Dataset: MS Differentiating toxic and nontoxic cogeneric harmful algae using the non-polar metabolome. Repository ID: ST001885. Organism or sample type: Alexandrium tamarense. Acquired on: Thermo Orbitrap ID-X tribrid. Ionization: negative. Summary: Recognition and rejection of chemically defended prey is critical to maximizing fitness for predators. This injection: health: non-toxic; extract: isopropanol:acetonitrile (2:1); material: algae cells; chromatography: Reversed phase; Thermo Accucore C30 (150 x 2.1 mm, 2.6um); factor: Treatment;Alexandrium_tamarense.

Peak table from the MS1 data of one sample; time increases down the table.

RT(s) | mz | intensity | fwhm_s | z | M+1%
206 | 888.570 | 1.5e5 | 3 | 1 | 59
206 | 834.595 | 5.3e5 | 3 | 1 | 45
206 | 1553.991 | 3.7e5 | 3 | - | -
206 | 807.575 | 1.2e5 | 8 | - | -
207 | 1079.287 | 1.6e5 | 3 | - | -
208 | 870.546 | 1.4e5 | 2 | - | -
208 | 1157.719 | 1.4e5 | 4 | 1 | 75
208 | 868.595 | 5.0e5 | 5 | 1 | 60
208 | 1015.529 | 3.8e5 | 9 | - | -
208 | 173.435 | 3.5e5 | 5 | - | -
208 | 793.476 | 1.9e5 | 7 | - | -
208 | 1632.006 | 1.8e5 | 4 | 1 | 83
208 | 804.563 | 1.7e5 | 3 | - | -
208 | 1615.032 | 1.4e5 | 3 | - | -
209 | 813.481 | 5.9e5 | 7 | 1 | 61
209 | 1580.007 | 1.9e5 | 4 | 1 | 96
209 | 1001.550 | 1.7e5 | 3 | 1 | 67
209 | 1600.044 | 1.6e5 | 4 | - | -
209 | 713.485 | 1.4e5 | 6 | - | -
209 | 854.564 | 1.0e5 | 7 | - | -
209 | 759.490 | 3.5e5 | 6 | - | -
209 | 173.436 | 3.3e5 | 4 | - | -
209 | 1554.960 | 2.5e5 | 7 | - | -
209 | 753.982 | 2.0e5 | 3 | - | -
209 | 1602.059 | 2.0e5 | 6 | 1 | 109
209 | 731.479 | 1.8e5 | 4 | - | -
209 | 777.249 | 1.7e5 | 6 | - | -
209 | 760.481 | 1.6e5 | 6 | - | -
209 | 191.498 | 1.5e5 | 6 | - | -
209 | 764.471 | 1.4e5 | 5 | - | -
209 | 600.466 | 1.4e5 | 4 | - | -
209 | 778.276 | 1.1e5 | 4 | - | -
209 | 1850.881 | 9.7e4 | 6 | - | -
210 | 771.546 | 4.1e5 | 4 | - | -
210 | 1016.532 | 3.9e5 | 4 | - | -
210 | 225.008 | 2.6e5 | 6 | - | -
210 | 772.559 | 1.2e5 | 6 | - | -
210 | 717.495 | 4.7e5 | 19 | - | -
210 | 1537.048 | 2.2e5 | 6 | 1 | 95
210 | 705.471 | 1.8e5 | 4 | - | -
